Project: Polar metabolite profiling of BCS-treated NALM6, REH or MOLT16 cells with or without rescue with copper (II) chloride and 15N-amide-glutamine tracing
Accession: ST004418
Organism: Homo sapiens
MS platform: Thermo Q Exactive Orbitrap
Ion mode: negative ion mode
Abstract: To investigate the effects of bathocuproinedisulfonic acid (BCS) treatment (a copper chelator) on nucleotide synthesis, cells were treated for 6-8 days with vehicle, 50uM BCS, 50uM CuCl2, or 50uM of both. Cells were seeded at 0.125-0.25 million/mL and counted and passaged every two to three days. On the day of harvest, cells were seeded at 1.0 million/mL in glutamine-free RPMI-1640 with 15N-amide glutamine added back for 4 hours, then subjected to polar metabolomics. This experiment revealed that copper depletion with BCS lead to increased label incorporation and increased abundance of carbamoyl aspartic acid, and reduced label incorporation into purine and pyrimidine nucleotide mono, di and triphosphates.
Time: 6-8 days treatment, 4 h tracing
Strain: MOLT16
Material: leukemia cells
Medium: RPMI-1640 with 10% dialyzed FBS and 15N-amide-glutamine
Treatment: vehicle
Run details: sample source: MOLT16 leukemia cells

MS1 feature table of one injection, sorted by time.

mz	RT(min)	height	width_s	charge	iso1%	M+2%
356.111	7.30	2.1e5	10	-	-	-
359.111	7.30	1.9e5	13	-	-	-
571.017	7.30	1.9e5	10	-	-	-
170.011	7.30	1.9e5	6	-	-	-
558.022	7.30	1.5e5	10	-	-	-
368.983	7.30	1.4e5	12	-	-	-
258.062	7.32	2.7e5	16	-	-	-
417.049	7.32	2.2e5	8	-	-	-
383.074	7.32	2.0e5	17	-	-	-
275.022	7.33	2.2e6	7	1	10	-
121.001	7.33	1.9e6	12	-	-	-
273.074	7.33	1.5e6	13	-	-	-
231.052	7.33	1.5e6	13	1	11	-
123.058	7.33	1.4e6	13	-	-	-
71.014	7.33	1.4e6	10	-	-	-
165.998	7.33	1.2e6	12	-	-	-
385.090	7.33	1.2e6	13	1	21	-
135.058	7.33	1.0e6	13	-	-	-
247.047	7.33	8.8e5	12	-	-	-
140.001	7.33	7.9e5	13	-	-	-
390.050	7.33	7.4e5	11	-	-	-
183.079	7.33	7.0e5	16	-	-	-
201.983	7.33	6.6e5	13	-	-	-
313.105	7.33	6.2e5	13	1	19	-
413.085	7.33	5.9e5	12	-	-	-
155.048	7.33	5.8e5	13	-	-	-
465.101	7.33	5.2e5	12	1	20	-
137.037	7.33	4.8e5	19	-	-	-
305.071	7.33	4.1e5	9	-	-	-
513.047	7.33	4.0e5	10	-	-	-
229.084	7.33	3.9e5	10	-	-	-
353.037	7.33	3.4e5	10	-	-	-
73.030	7.33	3.2e5	13	-	-	-
336.066	7.33	3.2e5	12	-	-	-
152.084	7.33	3.1e5	13	-	-	-
389.054	7.33	3.0e5	12	-	-	-
393.050	7.33	3.0e5	8	-	-	-
263.041	7.33	2.8e5	11	-	-	-
257.031	7.33	2.6e5	12	-	-	-
288.976	7.33	2.4e5	12	-	-	-
466.085	7.33	2.2e5	7	-	-	-
140.988	7.33	2.1e5	7	-	-	-
118.053	7.33	2.0e5	13	-	-	-
311.089	7.33	1.9e5	7	-	-	-
184.063	7.33	1.8e5	15	-	-	-
244.008	7.33	1.8e5	12	-	-	-
168.985	7.33	1.7e5	6	-	-	-
368.993	7.33	1.7e5	7	-	-	-
221.031	7.33	1.6e5	9	-	-	-
341.100	7.33	1.6e5	14	-	-	-
357.095	7.33	1.6e5	10	-	-	-
565.005	7.33	1.5e5	10	-	-	-
387.105	7.33	1.5e5	4	-	-	-
289.038	7.33	1.4e5	7	-	-	-
342.095	7.34	9.4e5	13	1	18	-
518.964	7.34	8.1e5	10	1	26	16
373.023	7.34	4.2e5	11	-	-	-
381.971	7.34	2.6e5	10	-	-	-
347.044	7.34	2.5e5	11	-	-	-
283.094	7.34	2.2e5	13	-	-	-
423.060	7.34	2.0e5	9	-	-	-
291.975	7.34	1.8e5	25	-	-	-
141.021	7.35	1.5e6	51	-	-	-
161.011	7.35	1.5e6	13	-	-	-
87.009	7.35	1.4e6	34	-	-	-
241.021	7.35	1.2e6	10	1	13	-
150.003	7.35	9.3e5	12	-	-	-
493.065	7.35	9.3e5	11	1	19	-
303.084	7.35	6.3e5	12	-	-	-
124.006	7.35	5.5e5	12	-	-	-
197.032	7.35	5.5e5	9	-	-	-
187.026	7.35	4.9e5	12	-	-	-
121.042	7.35	4.7e5	13	-	-	-
485.080	7.35	4.7e5	13	-	-	-
301.068	7.35	4.6e5	10	-	-	-
171.043	7.35	4.4e5	15	-	-	-
407.064	7.35	3.7e5	10	-	-	-
192.053	7.35	3.4e5	12	-	-	-
447.060	7.35	3.3e5	11	-	-	-
193.036	7.35	3.1e5	15	-	-	-
319.048	7.35	3.1e5	12	-	-	-
202.037	7.35	2.7e5	12	-	-	-
202.073	7.35	2.5e5	15	-	-	-
319.068	7.35	2.4e5	10	-	-	-
169.016	7.35	2.4e5	13	-	-	-
153.993	7.35	2.3e5	13	-	-	-
203.057	7.35	2.2e5	10	-	-	-
151.983	7.35	2.0e5	6	-	-	-
579.001	7.35	2.0e5	10	-	-	-
473.087	7.35	1.8e5	14	-	-	-
142.052	7.35	1.8e5	7	-	-	-
227.068	7.35	1.8e5	15	-	-	-
129.040	7.35	1.7e5	12	-	-	-
143.019	7.35	1.7e5	9	-	-	-
216.052	7.35	1.6e5	10	-	-	-
463.055	7.35	1.5e5	6	-	-	-
255.063	7.37	9.8e5	17	-	-	-
245.031	7.37	3.4e5	14	-	-	-
415.100	7.37	1.6e5	13	-	-	-
361.023	7.37	1.2e6	8	1	12	-
83.014	7.37	7.7e5	22	-	-	-
201.089	7.37	7.3e5	22	-	-	-
153.021	7.37	7.2e5	16	-	-	-
593.960	7.37	6.0e5	14	-	-	-
307.068	7.37	5.8e5	12	-	-	-
133.016	7.37	4.4e5	13	-	-	-
125.026	7.37	3.5e5	55	-	-	-
504.082	7.37	3.4e5	9	1	25	-
126.021	7.37	3.3e5	25	-	-	-
334.991	7.37	3.3e5	8	-	-	-
244.047	7.37	3.3e5	22	-	-	-
191.012	7.37	3.3e5	7	-	-	-
181.063	7.37	3.2e5	20	-	-	-
492.068	7.37	2.8e5	13	-	-	-
154.982	7.37	2.6e5	25	-	-	-
141.069	7.37	2.6e5	15	-	-	-
72.993	7.37	2.3e5	18	-	-	-
189.042	7.37	2.3e5	12	-	-	-
188.021	7.37	2.2e5	13	-	-	-
182.047	7.37	2.1e5	57	-	-	-
631.109	7.37	2.1e5	12	-	-	-
147.058	7.37	2.0e5	12	-	-	-
200.058	7.37	1.8e5	29	-	-	-
429.080	7.37	1.8e5	12	-	-	-
242.068	7.37	1.7e5	17	-	-	-
406.993	7.39	3.3e5	10	-	-	-
245.079	7.39	2.3e5	15	-	-	-
393.038	7.40	8.5e5	11	-	-	-
187.099	7.40	6.2e5	13	-	-	-
201.053	7.40	5.1e5	23	-	-	-
275.980	7.40	4.7e5	13	-	-	-
315.017	7.40	4.0e5	7	-	-	-
367.007	7.40	3.5e5	17	-	-	-
360.027	7.40	3.3e5	7	-	-	-
104.036	7.40	1.7e5	10	-	-	-
360.039	7.40	1.6e5	10	-	-	-
336.988	7.40	1.6e5	8	-	-	-
318.047	7.40	1.5e5	12	-	-	-
373.078	7.40	1.4e5	19	-	-	-
317.052	7.42	4.1e5	15	-	-	-
287.059	7.42	5.1e5	28	-	-	-
273.062	7.42	5.0e5	16	-	-	-
200.999	7.42	4.5e5	117	-	-	-
296.476	7.42	3.6e5	9	-	-	-
157.125	7.42	3.6e5	85	-	-	-
140.037	7.42	3.3e5	32	-	-	-
122.026	7.42	3.2e5	63	-	-	-
381.041	7.42	3.0e5	12	1	13	-
183.001	7.42	2.5e5	25	-	-	-
131.000	7.42	2.5e5	12	-	-	-
111.058	7.42	2.5e5	12	-	-	-
231.991	7.42	2.4e5	3	-	-	-
113.998	7.42	2.3e5	10	-	-	-
274.482	7.42	2.2e5	10	-	-	-
199.992	7.42	2.0e5	6	-	-	-
192.032	7.42	1.9e5	16	-	-	-
323.999	7.42	1.8e5	7	-	-	-
343.029	7.42	1.7e5	8	-	-	-
233.982	7.42	1.7e5	6	-	-	-
153.032	7.42	1.7e5	6	-	-	-
228.052	7.42	1.6e5	10	-	-	-
139.991	7.42	1.6e5	12	-	-	-
272.042	7.42	1.6e5	12	-	-	-
394.753	7.42	1.5e5	7	-	-	-
281.029	7.42	1.5e5	7	-	-	-
320.992	7.42	1.4e5	15	-	-	-
278.013	7.44	1.4e6	10	-	-	-
465.071	7.44	3.8e5	15	-	-	-
323.007	7.44	2.6e5	11	-	-	-
265.057	7.45	1.6e6	16	-	-	-
405.029	7.45	7.1e5	10	1	21	-
121.031	7.45	4.6e5	104	-	-	-
336.021	7.45	4.1e5	39	1	19	-
164.990	7.45	3.4e5	34	-	-	-
514.031	7.45	3.3e5	12	1	31	-
217.017	7.45	2.1e5	10	-	-	-
322.004	7.47	1.8e6	13	-	-	-
275.997	7.47	1.4e6	19	-	-	-
228.997	7.47	1.3e6	13	1	15	13
126.907	7.47	6.8e5	12	-	-	-
245.040	7.47	3.7e5	13	-	-	-
219.052	7.47	3.6e5	19	-	-	-
136.042	7.47	2.8e5	60	-	-	-
588.991	7.47	2.1e5	20	-	-	-
279.017	7.47	2.0e5	12	-	-	-
784.151	7.47	1.8e5	6	-	-	-
475.071	7.47	1.8e5	12	-	-	-
319.988	7.49	5.8e5	15	-	-	-
289.030	7.50	2.0e6	12	-	-	-
298.003	7.50	4.6e5	15	1	14	-
144.032	7.50	3.2e5	38	-	-	-
191.028	7.50	2.8e5	13	-	-	-
425.004	7.50	2.2e5	12	-	-	-
266.061	7.50	2.2e5	13	-	-	-
106.997	7.50	2.1e5	25	-	-	-
190.952	7.50	1.7e5	9	-	-	-
147.058	7.50	1.5e5	6	-	-	-
242.029	7.51	1.8e6	12	1	18	7
152.037	7.52	4.6e5	35	-	-	-
389.074	7.52	4.0e5	16	-	-	-
143.036	7.52	2.6e5	47	-	-	-
189.092	7.52	2.5e5	13	-	-	-
114.021	7.52	2.1e5	67	-	-	-
277.000	7.52	2.1e5	17	-	-	-
108.005	7.52	1.7e5	16	-	-	-
166.016	7.52	1.5e5	12	-	-	-
397.042	7.54	1.9e6	12	1	21	-
460.079	7.54	8.9e5	23	-	-	-
113.026	7.54	6.2e5	50	-	-	-
212.058	7.54	3.0e5	26	-	-	-
158.047	7.54	2.6e5	54	-	-	-
72.993	7.54	2.2e5	41	-	-	-
182.996	7.54	2.1e5	28	-	-	-
115.042	7.54	2.0e5	28	-	-	-
469.085	7.54	1.9e5	23	-	-	-
129.058	7.54	1.4e5	25	-	-	-
304.037	7.57	2.2e6	19	-	-	-
293.052	7.57	1.2e6	32	1	11	-
275.042	7.57	9.7e5	13	-	-	-
220.036	7.57	9.3e5	12	-	-	-
453.090	7.57	8.7e5	16	-	-	-
153.021	7.57	8.5e5	31	-	-	-
215.021	7.57	4.5e5	18	-	-	-
290.033	7.57	2.7e5	16	-	-	-
355.053	7.57	2.3e5	9	-	-	-
188.026	7.57	1.9e5	9	-	-	-
219.176	7.57	1.8e5	15	-	-	-
365.036	7.59	3.9e5	32	-	-	-
167.006	7.59	1.2e6	60	-	-	-
531.117	7.59	8.1e5	17	1	26	6
189.023	7.59	6.2e5	13	-	-	-
301.068	7.59	4.8e5	18	-	-	-
132.032	7.59	3.2e5	57	-	-	-
221.037	7.59	2.9e5	9	-	-	-
185.058	7.59	1.7e5	13	-	-	-
563.108	7.59	1.7e5	19	-	-	-
352.971	7.59	1.6e5	6	-	-	-
182.095	7.59	1.4e5	9	-	-	-
487.096	7.61	2.2e5	16	-	-	-
426.080	7.61	2.1e5	14	-	-	-
277.038	7.62	5.2e5	13	1	15	23
297.047	7.62	4.4e5	10	-	-	-
454.094	7.62	2.1e5	16	-	-	-
530.122	7.62	2.0e5	16	-	-	-
256.237	7.62	2.0e5	58	-	-	-
100.986	7.62	1.7e5	18	-	-	-
374.078	7.64	1.0e6	13	-	-	-
129.032	7.64	3.2e5	67	-	-	-
131.017	7.64	2.7e5	15	-	-	-
170.047	7.64	2.5e5	58	-	-	-
477.089	7.64	2.3e5	20	-	-	-
253.003	7.64	2.3e5	10	-	-	-
261.043	7.64	2.2e5	19	-	-	-
199.037	7.64	2.1e5	19	-	-	-
171.141	7.64	1.4e5	29	-	-	-
323.044	7.67	1.2e6	15	-	-	-
212.076	7.67	1.1e6	73	-	-	-
233.048	7.67	7.2e5	13	-	-	-
407.064	7.67	3.9e5	32	-	-	-
214.037	7.67	3.3e5	19	-	-	-
105.017	7.67	3.2e5	9	-	-	-
233.156	7.67	1.7e5	8	-	-	-
153.032	7.67	1.6e5	12	-	-	-
468.101	7.67	1.6e5	23	-	-	-
276.043	7.67	1.6e5	12	-	-	-
320.044	7.68	1.9e6	15	-	-	-
319.048	7.68	5.5e5	16	-	-	-
395.168	7.68	1.7e5	10	-	-	-
322.047	7.69	3.4e5	16	-	-	-
187.074	7.69	2.7e5	18	-	-	-
474.088	7.69	2.4e5	22	-	-	-
213.042	7.69	1.6e5	18	-	-	-
241.036	7.69	1.5e5	15	-	-	-
303.975	7.71	4.3e5	3	-	-	-
416.948	7.71	3.0e5	15	-	-	-
394.761	7.71	3.0e5	10	-	-	-
261.982	7.71	2.1e5	6	-	-	-
322.059	7.71	2.0e5	16	-	-	-
594.980	7.71	1.9e5	7	-	-	-
233.982	7.71	1.6e5	4	-	-	-
71.014	7.71	6.4e5	34	-	-	-
151.998	7.71	4.8e5	7	-	-	-
207.035	7.71	2.5e5	35	-	-	-
437.075	7.71	1.8e5	19	-	-	-
476.086	7.73	1.2e6	22	-	-	-
350.976	7.74	1.5e6	3	1	18	-
394.945	7.74	6.5e5	7	-	-	-
122.993	7.74	6.4e5	36	-	-	-
587.997	7.74	5.7e5	7	-	-	-
419.066	7.74	5.0e5	16	-	-	-
405.048	7.74	4.8e5	27	-	-	-
475.090	7.74	3.8e5	20	-	-	-
260.981	7.74	2.7e5	6	-	-	-
478.088	7.74	2.5e5	19	-	-	-
217.017	7.74	2.2e5	7	-	-	-
151.982	7.74	2.0e5	19	-	-	-
178.993	7.74	1.7e5	26	-	-	-
406.065	7.74	1.6e5	13	-	-	-
428.933	7.74	1.6e5	9	-	-	-
593.118	7.74	1.5e5	15	-	-	-
449.058	7.76	1.7e5	14	-	-	-
479.086	7.76	7.6e5	26	-	-	-
324.066	7.76	4.9e5	19	-	-	-
166.056	7.76	4.7e5	64	-	-	-
575.107	7.76	4.5e5	16	1	20	-
293.177	7.76	3.9e5	64	-	-	-
486.112	7.76	2.7e5	18	-	-	-
457.044	7.76	1.9e5	10	-	-	-
234.035	7.76	1.7e5	18	-	-	-
353.993	7.76	1.6e5	15	-	-	-
418.069	7.76	1.5e5	16	-	-	-
130.089	7.76	1.5e5	32	-	-	-
162.042	7.79	1.6e6	45	-	-	-
131.019	7.79	1.1e6	9	-	-	-
243.052	7.79	9.8e5	41	1	18	-
398.058	7.79	8.2e5	30	-	-	-
421.056	7.79	1.6e5	20	-	-	-
375.058	7.79	1.6e5	16	-	-	-
201.042	7.81	1.2e6	47	-	-	-
401.058	7.81	7.1e5	35	1	14	-
130.024	7.81	6.6e5	6	-	-	-
294.084	7.81	5.4e5	19	-	-	-
123.017	7.81	4.7e5	51	-	-	-
183.031	7.81	4.7e5	39	-	-	-
425.058	7.81	3.7e5	16	-	-	-
170.011	7.81	2.1e5	34	-	-	-
116.985	7.81	1.8e5	23	-	-	-
207.024	7.81	1.6e5	26	-	-	-
118.016	7.84	1.0e6	42	-	-	-
523.076	7.84	3.6e5	21	-	-	-
286.057	7.84	3.3e5	18	-	-	-
410.047	7.84	2.8e5	22	-	-	-
225.042	7.84	2.1e5	16	-	-	-
520.077	7.84	1.9e5	19	-	-	-
294.010	7.84	1.6e5	19	-	-	-
244.008	7.84	1.4e5	10	-	-	-
407.048	7.86	2.8e5	21	-	-	-
303.052	7.86	2.4e5	23	-	-	-
259.047	7.86	1.0e6	23	1	10	-
272.090	7.86	6.2e5	23	-	-	-
294.994	7.86	4.4e5	26	-	-	-
183.042	7.86	3.9e5	51	-	-	-
189.042	7.86	1.9e5	38	-	-	-
428.078	7.86	1.9e5	44	-	-	-
157.016	7.86	1.8e5	22	-	-	-
503.085	7.86	1.8e5	20	-	-	-
392.065	7.86	1.7e5	15	-	-	-
494.098	7.86	1.7e5	18	-	-	-
137.026	7.86	1.6e5	7	-	-	-
304.049	7.88	7.6e5	22	-	-	-
409.026	7.88	3.5e5	16	-	-	-
291.009	7.88	3.4e5	18	-	-	-
87.009	7.89	1.9e6	32	-	-	-
406.044	7.89	1.9e6	25	-	-	-
192.053	7.89	9.2e5	19	-	-	-
505.066	7.89	7.9e5	17	1	15	-
504.083	7.89	5.4e5	16	-	-	-
110.026	7.89	4.5e5	47	-	-	-
422.057	7.89	1.6e5	22	-	-	-
316.068	7.89	1.5e5	28	-	-	-
293.998	7.89	1.5e5	16	-	-	-
399.061	7.89	1.4e5	25	-	-	-
364.053	7.90	6.0e5	20	-	-	-
404.046	7.90	2.9e5	25	-	-	-
485.128	7.90	2.4e5	18	-	-	-
409.044	7.91	1.7e6	22	-	-	-
382.064	7.91	1.5e6	19	-	-	-
189.053	7.91	8.3e5	37	-	-	-
330.047	7.91	5.7e5	18	-	-	-
248.078	7.91	5.7e5	69	-	-	-
76.970	7.91	5.2e5	64	-	-	-
424.055	7.91	5.0e5	20	-	-	-
616.087	7.91	3.8e5	15	-	-	-
325.999	7.91	3.6e5	13	-	-	-
74.025	7.91	3.5e5	66	-	-	-
403.033	7.91	3.1e5	18	-	-	-
185.988	7.91	2.8e5	58	-	-	-
460.093	7.91	2.7e5	19	-	-	-
478.104	7.91	2.2e5	22	-	-	-
224.003	7.91	2.1e5	8	-	-	-
433.044	7.91	1.8e5	16	-	-	-
155.037	7.91	1.7e5	50	-	-	-
584.978	7.91	1.7e5	12	-	-	-
342.045	7.91	1.7e5	22	-	-	-
328.068	7.91	1.6e5	18	-	-	-
322.999	7.91	1.5e5	6	-	-	-
289.038	7.91	1.5e5	19	-	-	-
331.068	7.91	1.5e5	15	-	-	-
228.052	7.91	1.4e5	6	-	-	-
435.079	7.93	1.5e5	32	-	-	-
305.052	7.93	8.8e5	28	-	-	-
262.058	7.93	7.1e5	19	-	-	-
234.063	7.93	7.0e5	19	-	-	-
168.014	7.93	5.1e5	55	-	-	-
189.005	7.93	4.5e5	35	-	-	-
408.048	7.93	4.4e5	22	-	-	-
422.005	7.93	3.8e5	20	1	12	-
229.036	7.93	3.6e5	16	-	-	-
381.032	7.93	3.6e5	19	-	-	-
377.073	7.93	3.5e5	13	-	-	-
